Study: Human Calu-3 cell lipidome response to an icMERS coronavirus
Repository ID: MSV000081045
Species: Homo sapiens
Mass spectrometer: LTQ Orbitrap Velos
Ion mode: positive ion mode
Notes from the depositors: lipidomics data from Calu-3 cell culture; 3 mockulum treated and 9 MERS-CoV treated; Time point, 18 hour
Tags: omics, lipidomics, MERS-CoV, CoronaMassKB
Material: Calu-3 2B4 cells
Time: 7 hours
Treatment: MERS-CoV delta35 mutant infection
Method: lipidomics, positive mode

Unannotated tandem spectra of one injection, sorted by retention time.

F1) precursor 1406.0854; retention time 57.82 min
339.3008[16], 340.3856[9], 341.3964[2], 364.3110[49], 365.3127[16], 366.2813[9], 390.4073[5], 420.4832[1], 421.4888[2], 439.3895[3], 462.4218[4], 463.4272[3], 544.7563[2], 561.7018[9], 562.6743[15], 563.6479[3], 616.7894[1], 685.9016[6], 686.7765[6], 701.1725[3], 702.6870[69], 703.6514[100], 704.6451[54], 802.2999[1], 924.0282[2], 924.9537[12], 925.9387[26], 927.0062[33], 951.9711[2], 953.0425[2], 1153.7485[3], 1264.6266[3], 1265.2539[2].

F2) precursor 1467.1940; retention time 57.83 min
718.6312[1], 720.5958[96], 721.6277[67], 722.6127[4], 734.6078[14], 735.6495[10], 744.5993[1], 745.7246[6], 746.6672[100], 747.6331[64], 748.6418[3], 749.6373[1], 760.6592[17], 761.6663[10], 805.7468[1], 831.8058[1], 832.8082[1], 844.6584[1], 903.6990[7], 904.8286[3], 929.6260[8], 930.7076[6], 1407.0829[4], 1408.1846[9].

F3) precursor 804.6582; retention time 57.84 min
183.9362[2], 385.2637[4], 386.2421[6], 387.2538[4], 418.3220[18], 419.3267[26], 420.3923[15], 605.6210[100], 619.5857[8], 635.6307[6], 663.6790[4], 745.6097[5], 746.6527[24], 747.7011[1], 786.5751[7], 787.6208[1].

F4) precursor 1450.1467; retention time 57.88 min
364.2835[2], 365.3841[2], 508.1845[3], 591.5504[5], 604.8916[4], 605.7628[3], 607.0275[2], 630.7067[3], 631.6901[2], 678.6187[4], 702.5616[6], 703.7206[3], 704.7672[2], 705.4917[3], 706.8069[6], 718.8069[6], 719.6403[4], 720.7276[4], 732.7460[7], 744.7603[3], 746.6585[100], 747.6859[92], 748.6768[56], 769.9196[3], 772.7733[3], 774.7835[3], 821.6678[3], 886.8804[4], 887.7474[5], 927.8054[3], 931.0500[5], 969.4623[2], 1333.3909[5], 1391.8186[2], 1418.3142[2], 1432.6267[6].

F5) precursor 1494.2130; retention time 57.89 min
720.6292[2], 746.7025[81], 747.7018[100], 748.6780[31], 749.7111[1], 760.7009[12], 761.7106[17], 762.7738[5], 774.7849[2], 832.7955[2], 871.8308[1], 929.6512[5], 930.7338[10], 931.6979[4], 1434.3021[4], 1435.2306[5].

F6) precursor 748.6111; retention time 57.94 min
184.0341[100], 185.0182[29], 186.0455[10].

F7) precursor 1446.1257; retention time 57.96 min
340.0701[1], 364.3121[4], 603.6855[60], 702.7063[21], 725.3265[1], 742.7544[5], 743.8573[20], 744.6555[100], 745.2799[1], 769.4149[1], 942.0535[2], 966.9648[9], 995.0106[1], 1161.5618[1].

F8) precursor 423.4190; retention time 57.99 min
95.1293[64], 97.1222[100], 109.1018[59], 111.1061[90], 123.1027[65], 125.1088[75], 135.1026[55], 137.1082[47], 139.1300[67], 149.1129[82], 151.1042[45], 153.1250[66], 163.1566[72], 167.1389[62], 171.1535[40], 177.1614[68], 181.1779[72], 185.1671[42], 191.1843[68], 195.1859[69], 199.1775[48], 205.2018[54], 209.2153[76], 213.1853[41], 223.2308[81], 227.2850[52], 233.2757[49], 237.2541[74], 251.2687[81], 255.2623[41], 265.3097[64], 269.2946[43], 279.3119[55], 283.3257[42], 293.3442[45], 367.4161[54].

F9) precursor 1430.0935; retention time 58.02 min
305.2476[1], 339.2979[21], 340.2618[9], 364.2443[27], 365.3252[5], 390.2754[45], 391.3342[17], 462.3578[1], 463.4390[2], 561.5851[11], 562.6661[3], 587.5842[13], 588.6929[7], 684.6046[3], 685.6387[2], 702.5946[59], 703.6215[39], 710.6754[5], 711.7552[2], 726.7977[2], 728.5900[100], 729.6302[63], 949.9553[2], 950.9021[21], 951.8510[35], 978.3251[1], 1289.7440[3], 1290.4469[1].

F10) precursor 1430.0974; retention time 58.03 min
339.2856[20], 364.2648[22], 390.3191[43], 392.3214[2], 462.3573[4], 561.6084[12], 587.6021[17], 684.7642[3], 702.6129[67], 710.7100[5], 725.7635[2], 726.8176[3], 727.9901[11], 728.6666[100], 729.4906[1], 950.8776[46], 1289.1646[2].

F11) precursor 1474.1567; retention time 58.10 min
603.6984[5], 744.5293[27], 746.6353[35], 754.7504[23], 755.6195[12], 772.6751[100], 777.6699[25], 871.6528[20], 994.8907[44], 1161.8580[4].

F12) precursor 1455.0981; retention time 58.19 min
339.2044[14], 361.3084[7], 362.3425[5], 364.2243[10], 365.2830[3], 390.2605[30], 392.2909[31], 393.3441[12], 394.3131[2], 462.3571[2], 484.3315[2], 561.5677[3], 562.6049[4], 563.6133[27], 587.5637[13], 611.6969[7], 612.7111[4], 613.5867[1], 702.6088[17], 703.5668[23], 704.5582[18], 710.5575[4], 728.5510[100], 734.6963[2], 735.6274[3], 752.5786[62], 753.6014[66], 754.5765[28], 952.8428[4], 953.8962[11], 954.9059[8], 974.9435[4], 975.9121[10], 976.8347[31], 1003.8918[1], 1315.1647[2].
